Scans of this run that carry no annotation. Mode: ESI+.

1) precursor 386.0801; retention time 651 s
345.051 = 187 | 301.064 = 117 | 299.046 = 1000 | 297.023 = 35 | 283.077 = 393 | 271.046 = 55 | 264.105 = 193 | 245.127 = 50 | 239.143 = 37 | 227.117 = 24 | 217.130 = 32 | 208.021 = 31 | 190.056 = 33 | 188.064 = 29 | 136.007 = 30 | 123.984 = 42 | 120.079 = 45 | 120.045 = 35

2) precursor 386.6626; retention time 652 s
345.049 = 132 | 329.071 = 52 | 301.074 = 99 | 300.058 = 74 | 300.047 = 281 | 299.046 = 289 | 284.081 = 162 | 284.066 = 48 | 283.073 = 1000 | 281.055 = 83 | 264.099 = 575 | 246.124 = 45 | 245.131 = 178 | 201.131 = 121 | 159.012 = 67 | 142.034 = 59 | 136.006 = 50 | 70.069 = 54

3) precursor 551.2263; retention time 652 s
551.227 = 270 | 533.209 = 1000 | 513.207 = 47 | 442.163 = 37 | 386.129 = 23 | 351.096 = 53 | 307.101 = 67 | 289.092 = 206 | 283.069 = 25 | 144.040 = 36

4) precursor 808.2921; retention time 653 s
772.270 = 44 | 762.414 = 83 | 762.048 = 44 | 564.179 = 1000 | 564.054 = 66 | 564.025 = 71 | 563.213 = 133 | 563.169 = 403 | 528.197 = 335 | 528.175 = 46 | 527.206 = 73 | 527.181 = 115 | 467.254 = 60 | 438.117 = 84 | 320.055 = 246 | 319.052 = 581 | 284.077 = 385 | 283.077 = 718

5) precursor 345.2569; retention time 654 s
317.054 = 25 | 301.068 = 60 | 299.048 = 1000 | 297.046 = 25 | 271.053 = 83 | 246.191 = 35 | 214.163 = 37 | 186.168 = 131 | 185.163 = 105 | 166.992 = 29 | 154.964 = 23 | 91.056 = 50 | 87.101 = 63 | 86.098 = 140 | 73.086 = 30 | 72.083 = 69

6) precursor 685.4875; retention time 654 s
641.250 = 153 | 441.156 = 75 | 441.096 = 97 | 430.088 = 147 | 429.099 = 162 | 356.075 = 194 | 355.077 = 67 | 342.238 = 1000 | 342.014 = 206 | 341.016 = 203 | 331.084 = 52 | 283.077 = 48 | 229.156 = 378 | 222.089 = 53 | 221.077 = 148 | 211.142 = 93 | 207.033 = 51 | 183.155 = 77

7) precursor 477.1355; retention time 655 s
459.216 = 30 | 343.954 = 102 | 334.188 = 101 | 299.064 = 24 | 283.080 = 1000 | 283.064 = 206 | 283.034 = 46 | 245.131 = 65 | 233.007 = 267 | 228.073 = 32 | 189.021 = 171 | 156.996 = 138 | 136.005 = 129 | 130.989 = 32 | 120.079 = 23

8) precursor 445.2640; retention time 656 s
429.066 = 104 | 404.143 = 75 | 366.118 = 96 | 324.969 = 68 | 314.169 = 230 | 314.143 = 111 | 231.171 = 640 | 215.100 = 792 | 187.109 = 1000 | 169.100 = 97 | 154.062 = 48 | 147.064 = 131 | 142.084 = 174 | 132.104 = 51 | 127.081 = 56 | 86.097 = 46 | 73.051 = 54 | 72.081 = 310

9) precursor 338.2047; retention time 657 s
338.206 = 1000 | 293.114 = 397 | 225.120 = 497 | 210.145 = 144 | 188.135 = 45 | 167.084 = 128 | 155.081 = 41

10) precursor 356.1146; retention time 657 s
267.077 = 94 | 267.067 = 282 | 249.071 = 182 | 249.055 = 1000 | 216.075 = 296 | 216.060 = 508 | 198.062 = 729 | 191.073 = 478 | 170.052 = 301 | 161.090 = 585 | 152.060 = 639 | 151.044 = 106 | 144.051 = 69 | 139.042 = 68 | 126.043 = 388 | 108.023 = 240 | 84.963 = 53

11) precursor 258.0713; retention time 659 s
224.038 = 48 | 155.040 = 40 | 155.027 = 160 | 145.104 = 1000 | 144.102 = 843 | 87.106 = 60 | 86.096 = 208 | 82.961 = 88 | 71.074 = 176 | 71.067 = 324 | 70.068 = 976 | 69.073 = 27 | 56.966 = 24

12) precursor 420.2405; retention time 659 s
402.251 = 405 | 384.232 = 422 | 366.216 = 360 | 366.194 = 51 | 336.204 = 765 | 271.142 = 487 | 258.181 = 303 | 240.147 = 125 | 231.140 = 654 | 230.132 = 1000 | 213.133 = 79 | 183.087 = 146 | 150.034 = 330 | 145.111 = 146 | 144.106 = 129 | 120.082 = 88 | 86.100 = 37 | 72.080 = 46

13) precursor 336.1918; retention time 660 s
223.107 = 570 | 204.129 = 146 | 204.113 = 46 | 177.101 = 179 | 171.112 = 289 | 166.084 = 594 | 158.023 = 27 | 148.061 = 39 | 143.119 = 52 | 136.060 = 320 | 131.054 = 37 | 120.080 = 663 | 103.055 = 22 | 86.099 = 1000 | 69.074 = 170 | 57.064 = 24

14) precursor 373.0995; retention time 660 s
357.063 = 685 | 355.242 = 353 | 283.043 = 147 | 268.998 = 1000 | 267.001 = 612 | 252.969 = 675 | 251.971 = 159 | 250.973 = 475 | 243.137 = 195 | 242.156 = 772 | 242.143 = 233 | 225.130 = 337 | 224.936 = 300 | 197.132 = 316 | 131.122 = 258 | 86.097 = 451 | 75.045 = 195 | 73.049 = 320

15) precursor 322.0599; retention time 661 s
276.043 = 108 | 232.058 = 214 | 232.046 = 99 | 214.056 = 601 | 204.038 = 371 | 190.020 = 537 | 190.006 = 239 | 188.038 = 668 | 187.050 = 118 | 186.011 = 207 | 176.038 = 1000 | 175.039 = 143 | 158.028 = 869 | 133.034 = 100 | 132.993 = 287 | 96.984 = 128 | 65.966 = 176 | 56.970 = 123

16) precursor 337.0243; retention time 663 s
291.007 = 289 | 247.031 = 366 | 246.995 = 200 | 231.003 = 193 | 229.017 = 576 | 219.002 = 250 | 205.132 = 667 | 203.990 = 484 | 191.981 = 323 | 175.002 = 280 | 163.995 = 1000 | 148.058 = 206 | 147.959 = 360 | 137.067 = 396 | 136.062 = 910 | 104.061 = 216 | 91.059 = 444 | 85.970 = 235

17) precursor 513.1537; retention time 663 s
513.148 = 1000 | 441.136 = 288 | 397.143 = 77 | 395.137 = 64 | 395.110 = 48 | 369.105 = 50 | 366.092 = 65 | 276.055 = 284 | 257.186 = 519 | 232.065 = 155 | 214.056 = 233 | 204.033 = 44 | 190.018 = 98 | 188.037 = 132 | 176.039 = 314 | 175.052 = 39 | 158.027 = 126 | 144.102 = 274

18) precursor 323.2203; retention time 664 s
305.227 = 399 | 287.190 = 172 | 233.077 = 116 | 233.059 = 77 | 227.181 = 229 | 215.052 = 223 | 210.052 = 312 | 205.129 = 145 | 192.041 = 1000 | 190.035 = 105 | 190.022 = 175 | 189.031 = 105 | 182.054 = 171 | 176.043 = 168 | 164.050 = 487 | 159.031 = 352 | 158.033 = 255 | 130.068 = 188

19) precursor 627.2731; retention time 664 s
627.276 = 1000 | 625.296 = 65 | 556.261 = 295 | 556.223 = 183 | 535.156 = 60 | 529.130 = 119 | 510.230 = 185 | 485.218 = 143 | 473.081 = 38 | 439.188 = 109 | 372.129 = 258 | 333.151 = 47 | 280.122 = 43 | 269.089 = 42 | 149.001 = 32 | 144.106 = 57

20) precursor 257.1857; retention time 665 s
214.049 = 21 | 204.040 = 25 | 192.098 = 24 | 190.018 = 61 | 188.041 = 47 | 176.037 = 71 | 158.028 = 94 | 144.102 = 1000 | 120.082 = 115 | 103.058 = 26 | 86.098 = 196 | 70.067 = 660 | 69.073 = 72 | 56.968 = 39

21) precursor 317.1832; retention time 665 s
299.135 = 174 | 232.062 = 459 | 214.057 = 644 | 204.041 = 287 | 199.178 = 550 | 190.016 = 1000 | 188.047 = 276 | 188.035 = 241 | 176.039 = 682 | 158.030 = 442 | 136.078 = 453 | 136.069 = 264 | 123.043 = 139 | 91.057 = 192 | 86.095 = 731 | 84.046 = 311 | 70.068 = 792 | 56.967 = 342

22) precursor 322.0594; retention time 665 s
276.056 = 235 | 260.023 = 130 | 232.065 = 231 | 214.055 = 1000 | 206.051 = 131 | 204.031 = 318 | 190.019 = 666 | 188.037 = 910 | 187.040 = 221 | 186.026 = 414 | 176.037 = 880 | 158.027 = 913 | 147.008 = 147 | 137.083 = 189 | 96.985 = 189 | 71.953 = 120 | 65.967 = 164 | 56.968 = 221

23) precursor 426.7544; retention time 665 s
408.240 = 990 | 407.231 = 791 | 308.181 = 516 | 195.087 = 205 | 186.175 = 134 | 186.158 = 602 | 185.162 = 333 | 150.070 = 180 | 149.018 = 120 | 123.074 = 109 | 110.074 = 103 | 87.096 = 274 | 86.101 = 1000 | 72.082 = 874 | 69.071 = 244

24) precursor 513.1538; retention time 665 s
513.157 = 1000 | 441.138 = 412 | 441.119 = 135 | 397.131 = 68 | 395.135 = 189 | 369.119 = 117 | 366.075 = 78 | 279.140 = 85 | 276.049 = 62 | 257.196 = 120 | 232.060 = 191 | 214.051 = 346 | 204.031 = 131 | 190.021 = 75 | 188.038 = 208 | 176.038 = 372 | 158.026 = 128 | 144.102 = 77

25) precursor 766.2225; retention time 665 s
766.232 = 186 | 529.243 = 26 | 529.131 = 1000 | 528.112 = 129 | 413.119 = 296 | 385.105 = 22 | 292.028 = 77 | 248.040 = 221

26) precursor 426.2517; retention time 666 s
380.158 = 1000 | 380.134 = 371 | 370.163 = 113 | 297.111 = 202 | 269.120 = 240 | 253.096 = 140 | 213.159 = 128 | 209.141 = 170 | 195.088 = 409 | 185.169 = 199 | 164.124 = 300 | 157.176 = 37 | 110.074 = 138 | 86.099 = 177 | 72.083 = 149 | 70.067 = 49

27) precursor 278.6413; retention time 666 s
201.044 = 206 | 173.053 = 30 | 149.022 = 1000 | 121.027 = 102 | 120.081 = 107 | 93.035 = 100 | 77.041 = 30 | 65.040 = 55

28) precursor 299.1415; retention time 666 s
283.055 = 898 | 267.028 = 106 | 267.016 = 370 | 251.135 = 975 | 250.985 = 1000 | 248.974 = 204 | 207.017 = 326 | 205.011 = 139 | 194.982 = 90 | 178.993 = 87 | 143.076 = 77 | 140.074 = 172 | 70.069 = 54 | 67.055 = 27

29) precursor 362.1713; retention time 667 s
327.192 = 120 | 316.162 = 473 | 132.102 = 38 | 120.086 = 182 | 84.041 = 122 | 72.082 = 1000 | 70.066 = 56 | 55.058 = 173

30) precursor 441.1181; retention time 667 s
357.062 = 143 | 351.126 = 284 | 309.050 = 1000 | 295.141 = 261 | 294.136 = 260 | 279.169 = 761 | 223.019 = 170 | 183.969 = 103 | 128.953 = 258 | 114.969 = 81

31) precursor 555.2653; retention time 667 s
555.267 = 1000 | 502.213 = 190 | 501.240 = 546 | 471.219 = 392 | 454.181 = 339 | 386.180 = 208 | 354.168 = 280 | 336.150 = 428 | 326.175 = 422 | 309.145 = 280 | 306.146 = 353 | 290.138 = 253 | 278.136 = 230 | 261.120 = 171 | 220.054 = 220 | 195.077 = 178 | 192.067 = 221 | 120.084 = 302

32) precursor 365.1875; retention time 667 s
365.187 = 1000 | 252.101 = 278 | 251.108 = 247 | 251.095 = 46 | 233.080 = 119 | 155.088 = 145 | 154.097 = 48 | 70.069 = 16 | 69.074 = 48

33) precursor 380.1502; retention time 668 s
380.146 = 1000 | 297.121 = 34 | 297.107 = 51 | 279.099 = 132 | 269.128 = 32 | 269.108 = 388 | 263.139 = 64 | 253.097 = 63 | 221.126 = 191 | 221.066 = 191 | 221.043 = 59 | 181.055 = 53 | 170.053 = 283 | 149.002 = 96 | 140.001 = 105 | 121.998 = 218 | 121.988 = 87 | 120.083 = 119

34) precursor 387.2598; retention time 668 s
369.131 = 245 | 342.201 = 236 | 324.201 = 77 | 211.112 = 185 | 193.090 = 355 | 183.139 = 230 | 183.116 = 144 | 183.105 = 345 | 132.119 = 98 | 132.099 = 1000 | 129.092 = 48 | 86.098 = 551 | 84.044 = 117 | 72.087 = 72

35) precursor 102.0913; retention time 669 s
74.095 = 50 | 60.990 = 296 | 58.067 = 1000

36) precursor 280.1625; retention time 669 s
202.051 = 186 | 201.044 = 269 | 150.025 = 900 | 149.022 = 1000 | 129.064 = 30 | 122.036 = 101 | 121.024 = 58 | 93.034 = 76 | 65.042 = 111 | 57.075 = 59

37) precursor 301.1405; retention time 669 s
269.024 = 863 | 227.121 = 528 | 212.934 = 256 | 144.086 = 210 | 130.068 = 600 | 130.062 = 1000 | 98.062 = 695

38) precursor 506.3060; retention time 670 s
488.293 = 158 | 470.299 = 155 | 452.269 = 860 | 422.267 = 1000 | 347.221 = 266 | 303.157 = 166 | 293.192 = 285 | 291.170 = 386 | 275.184 = 39 | 263.163 = 270 | 230.138 = 722 | 216.115 = 157 | 212.129 = 173 | 198.110 = 151 | 196.127 = 100 | 182.126 = 128 | 180.095 = 96 | 164.100 = 351

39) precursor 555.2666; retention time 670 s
555.270 = 425 | 501.223 = 202 | 471.223 = 1000 | 454.202 = 171 | 453.211 = 384 | 386.176 = 157 | 354.166 = 226 | 336.149 = 257 | 326.179 = 163 | 308.159 = 439 | 306.153 = 158 | 306.140 = 263 | 288.134 = 204 | 278.152 = 685 | 193.057 = 153 | 172.062 = 184 | 165.065 = 154 | 86.100 = 214

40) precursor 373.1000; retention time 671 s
357.072 = 585 | 283.057 = 153 | 281.047 = 102 | 270.979 = 75 | 268.998 = 1000 | 267.998 = 99 | 267.008 = 322 | 266.993 = 136 | 252.965 = 540 | 251.968 = 96 | 248.986 = 72 | 222.935 = 113 | 209.024 = 88 | 206.991 = 87 | 135.014 = 70 | 75.046 = 177 | 74.047 = 78 | 73.047 = 381

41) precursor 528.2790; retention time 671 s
474.233 = 214 | 444.219 = 507 | 349.206 = 184 | 349.197 = 184 | 331.199 = 716 | 313.185 = 174 | 305.206 = 458 | 295.163 = 244 | 287.203 = 1000 | 285.181 = 535 | 269.192 = 233 | 257.161 = 228 | 251.136 = 225 | 245.197 = 325 | 243.174 = 256 | 161.098 = 222 | 157.096 = 164 | 147.081 = 186

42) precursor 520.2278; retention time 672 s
503.305 = 182 | 484.198 = 357 | 386.181 = 279 | 386.163 = 239 | 376.177 = 472 | 319.126 = 290 | 275.144 = 521 | 261.126 = 361 | 220.060 = 451 | 219.077 = 210 | 195.109 = 283 | 192.063 = 745 | 183.104 = 178 | 166.088 = 1000 | 164.073 = 416 | 150.090 = 174 | 146.059 = 172 | 120.078 = 310

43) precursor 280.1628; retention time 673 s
202.048 = 131 | 201.042 = 139 | 174.057 = 43 | 170.076 = 28 | 150.027 = 1000 | 149.023 = 837 | 122.031 = 24 | 121.032 = 96 | 120.084 = 24 | 94.038 = 21 | 65.041 = 123

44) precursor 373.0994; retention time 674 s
357.067 = 477 | 341.043 = 22 | 283.057 = 101 | 283.038 = 40 | 281.052 = 151 | 268.996 = 1000 | 268.007 = 167 | 267.027 = 59 | 267.002 = 384 | 252.970 = 172 | 252.952 = 124 | 250.988 = 219 | 224.941 = 72 | 223.937 = 36 | 207.032 = 35 | 73.049 = 266

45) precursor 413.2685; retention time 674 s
413.273 = 1000 | 330.846 = 38 | 255.115 = 134 | 245.187 = 246 | 185.096 = 57 | 183.152 = 199 | 182.082 = 113 | 169.096 = 164 | 141.108 = 224 | 136.080 = 49 | 86.099 = 146 | 70.068 = 158

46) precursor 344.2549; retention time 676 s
327.088 = 31 | 327.071 = 46 | 231.170 = 226 | 215.011 = 37 | 213.163 = 348 | 185.164 = 1000 | 167.984 = 44 | 152.062 = 31 | 133.094 = 29 | 132.103 = 54 | 98.989 = 51 | 86.098 = 963 | 72.083 = 411 | 69.072 = 159 | 57.063 = 32

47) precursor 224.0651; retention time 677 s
208.031 = 948 | 207.031 = 177 | 192.012 = 126 | 192.000 = 1000 | 191.014 = 54 | 190.023 = 143 | 179.968 = 70 | 176.976 = 52 | 163.973 = 158 | 162.962 = 50 | 161.953 = 66 | 137.958 = 61 | 134.014 = 105 | 120.002 = 107 | 118.993 = 57 | 107.050 = 127 | 96.939 = 102 | 74.053 = 45

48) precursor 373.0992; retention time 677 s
357.084 = 77 | 357.064 = 241 | 283.057 = 255 | 283.042 = 88 | 281.053 = 59 | 268.998 = 1000 | 267.991 = 76 | 267.008 = 143 | 266.999 = 95 | 252.969 = 435 | 250.994 = 102 | 250.974 = 129 | 224.924 = 87 | 209.038 = 110 | 208.036 = 84 | 207.022 = 101 | 133.017 = 54 | 73.049 = 174

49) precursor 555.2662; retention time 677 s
537.264 = 282 | 537.242 = 376 | 501.247 = 1000 | 483.229 = 179 | 471.221 = 411 | 471.202 = 176 | 354.160 = 204 | 326.155 = 293 | 306.158 = 213 | 278.152 = 181 | 263.135 = 395 | 261.128 = 219 | 241.076 = 168 | 231.093 = 453 | 212.135 = 197 | 193.064 = 338 | 136.074 = 253 | 120.078 = 311

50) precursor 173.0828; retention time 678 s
131.929 = 358 | 103.034 = 45 | 90.906 = 1000 | 76.020 = 58 | 72.941 = 38 | 69.046 = 111 | 62.983 = 71 | 55.939 = 133

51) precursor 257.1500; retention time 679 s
195.088 = 288 | 183.112 = 1000 | 181.086 = 34 | 167.080 = 43 | 167.056 = 33 | 155.118 = 73 | 155.104 = 31 | 146.118 = 97 | 144.106 = 86 | 138.091 = 349 | 115.053 = 63 | 110.097 = 88 | 84.046 = 859 | 72.082 = 822 | 57.061 = 38 | 56.052 = 128 | 55.058 = 130

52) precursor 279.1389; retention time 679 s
201.046 = 164 | 173.051 = 37 | 149.023 = 1000 | 121.029 = 117 | 93.036 = 44 | 65.042 = 37 | 57.073 = 30

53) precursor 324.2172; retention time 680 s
279.097 = 320 | 205.082 = 39 | 201.046 = 310 | 192.862 = 38 | 149.025 = 1000 | 121.022 = 60 | 57.070 = 21

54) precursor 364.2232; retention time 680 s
318.854 = 47 | 247.150 = 193 | 247.133 = 83 | 219.150 = 698 | 217.151 = 149 | 120.082 = 1000 | 103.058 = 27 | 72.085 = 223

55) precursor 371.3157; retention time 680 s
355.070 = 338 | 281.048 = 177 | 268.979 = 38 | 266.999 = 1000 | 265.021 = 105 | 250.969 = 408 | 249.004 = 28 | 248.990 = 133 | 222.945 = 40 | 222.929 = 42 | 207.039 = 35 | 207.008 = 31 | 178.962 = 61 | 149.047 = 31 | 147.067 = 39 | 133.014 = 62 | 129.052 = 66 | 73.048 = 285

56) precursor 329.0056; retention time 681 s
251.124 = 139 | 208.104 = 42 | 207.093 = 253 | 206.075 = 252 | 172.859 = 77 | 120.082 = 32 | 98.986 = 1000 | 80.973 = 105

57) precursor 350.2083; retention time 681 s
350.205 = 41 | 237.122 = 397 | 191.116 = 91 | 185.128 = 379 | 166.088 = 726 | 157.132 = 472 | 131.048 = 94 | 120.081 = 573 | 86.098 = 1000 | 72.083 = 65 | 69.074 = 123

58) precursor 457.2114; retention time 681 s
439.191 = 470 | 323.084 = 269 | 249.097 = 648 | 231.088 = 341 | 221.100 = 1000 | 218.085 = 110 | 120.076 = 328 | 103.055 = 152 | 86.095 = 451

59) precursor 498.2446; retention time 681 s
480.217 = 147 | 444.217 = 520 | 426.204 = 324 | 426.184 = 139 | 414.213 = 411 | 414.199 = 1000 | 346.189 = 167 | 331.113 = 122 | 301.115 = 814 | 297.154 = 155 | 287.163 = 152 | 261.130 = 363 | 230.136 = 289 | 212.130 = 98 | 176.103 = 208 | 166.088 = 145 | 164.101 = 86 | 156.070 = 84

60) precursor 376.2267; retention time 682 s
270.996 = 217 | 227.173 = 50 | 199.178 = 1000 | 150.066 = 161 | 150.050 = 222 | 86.099 = 915 | 75.044 = 57

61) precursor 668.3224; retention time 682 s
650.332 = 460 | 650.286 = 322 | 614.308 = 737 | 614.282 = 1000 | 584.288 = 327 | 584.259 = 477 | 386.138 = 195 | 385.144 = 159 | 385.120 = 141 | 357.151 = 136 | 356.128 = 510 | 355.130 = 170 | 328.134 = 327 | 327.142 = 538 | 264.125 = 132 | 230.161 = 260 | 230.145 = 191 | 229.151 = 450

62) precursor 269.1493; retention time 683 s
167.082 = 521 | 144.102 = 564 | 139.980 = 159 | 139.082 = 1000 | 98.094 = 44 | 70.068 = 449 | 57.072 = 68

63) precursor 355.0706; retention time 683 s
267.000 = 1000 | 250.980 = 705 | 241.156 = 173 | 217.076 = 328 | 200.856 = 631 | 199.077 = 471 | 184.162 = 604 | 181.097 = 299 | 178.958 = 149 | 165.065 = 715 | 152.054 = 274 | 145.107 = 268 | 144.106 = 200 | 73.047 = 666 | 70.065 = 186

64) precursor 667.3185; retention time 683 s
667.314 = 724 | 649.293 = 454 | 613.295 = 863 | 613.265 = 297 | 595.285 = 232 | 583.273 = 1000 | 421.157 = 165 | 403.153 = 279 | 385.143 = 563 | 357.146 = 501 | 355.130 = 604 | 329.146 = 185 | 327.130 = 762 | 273.122 = 175 | 264.121 = 296 | 229.157 = 1000 | 228.099 = 171 | 198.090 = 174

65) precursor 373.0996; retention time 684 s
357.069 = 971 | 283.063 = 84 | 282.062 = 84 | 269.979 = 109 | 268.993 = 748 | 267.999 = 381 | 267.030 = 81 | 267.013 = 136 | 266.997 = 204 | 266.990 = 109 | 252.965 = 1000 | 250.988 = 118 | 250.970 = 222 | 249.994 = 158 | 224.937 = 174 | 205.024 = 95 | 133.013 = 115 | 73.048 = 320

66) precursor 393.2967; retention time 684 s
393.296 = 1000 | 183.114 = 122 | 175.083 = 89 | 174.102 = 89 | 151.031 = 55 | 150.029 = 28 | 149.023 = 192 | 140.912 = 27 | 120.076 = 49 | 70.068 = 38

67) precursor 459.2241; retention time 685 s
442.196 = 76 | 326.196 = 196 | 298.198 = 406 | 298.183 = 937 | 285.104 = 61 | 257.119 = 609 | 213.103 = 158 | 196.074 = 354 | 185.112 = 344 | 170.103 = 141 | 168.080 = 328 | 158.095 = 1000 | 143.073 = 86 | 129.071 = 41 | 86.094 = 268

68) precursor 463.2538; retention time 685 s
463.250 = 1000 | 342.027 = 50 | 263.134 = 238 | 207.032 = 48 | 201.106 = 29 | 190.996 = 19 | 185.100 = 27 | 173.124 = 27 | 70.068 = 37

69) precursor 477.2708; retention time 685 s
477.277 = 63 | 459.277 = 33 | 459.249 = 25 | 229.153 = 1000 | 221.137 = 81 | 221.126 = 49 | 186.092 = 47 | 183.152 = 21 | 176.104 = 173 | 159.094 = 51 | 158.107 = 29 | 120.083 = 126 | 70.067 = 293

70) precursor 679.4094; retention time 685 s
587.369 = 222 | 147.100 = 1000

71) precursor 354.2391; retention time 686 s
354.241 = 70 | 241.153 = 1000 | 211.146 = 384 | 193.991 = 52 | 183.157 = 241 | 183.147 = 259 | 149.085 = 45 | 144.101 = 745 | 126.052 = 28 | 120.077 = 41 | 98.063 = 79 | 86.096 = 160 | 70.067 = 713

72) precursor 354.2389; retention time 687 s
241.155 = 1000 | 211.153 = 68 | 211.139 = 224 | 211.117 = 27 | 183.162 = 63 | 183.147 = 364 | 172.108 = 24 | 156.991 = 23 | 144.103 = 546 | 139.114 = 22 | 126.048 = 21 | 98.061 = 42 | 86.096 = 134 | 70.067 = 642 | 69.068 = 31

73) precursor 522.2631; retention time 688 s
438.256 = 285 | 438.232 = 997 | 438.203 = 570 | 337.144 = 125 | 307.129 = 715 | 218.062 = 301 | 209.076 = 98 | 180.068 = 274 | 150.054 = 1000 | 120.079 = 75

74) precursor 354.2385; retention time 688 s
354.238 = 117 | 241.176 = 55 | 241.153 = 1000 | 211.158 = 52 | 211.142 = 271 | 211.067 = 39 | 183.157 = 167 | 183.147 = 215 | 144.101 = 658 | 98.065 = 26 | 86.098 = 95 | 70.067 = 852

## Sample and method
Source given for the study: vinegar
Instrument: Agilent 5977B,  TripleTOF5600
Material: commercial vinegar
Project: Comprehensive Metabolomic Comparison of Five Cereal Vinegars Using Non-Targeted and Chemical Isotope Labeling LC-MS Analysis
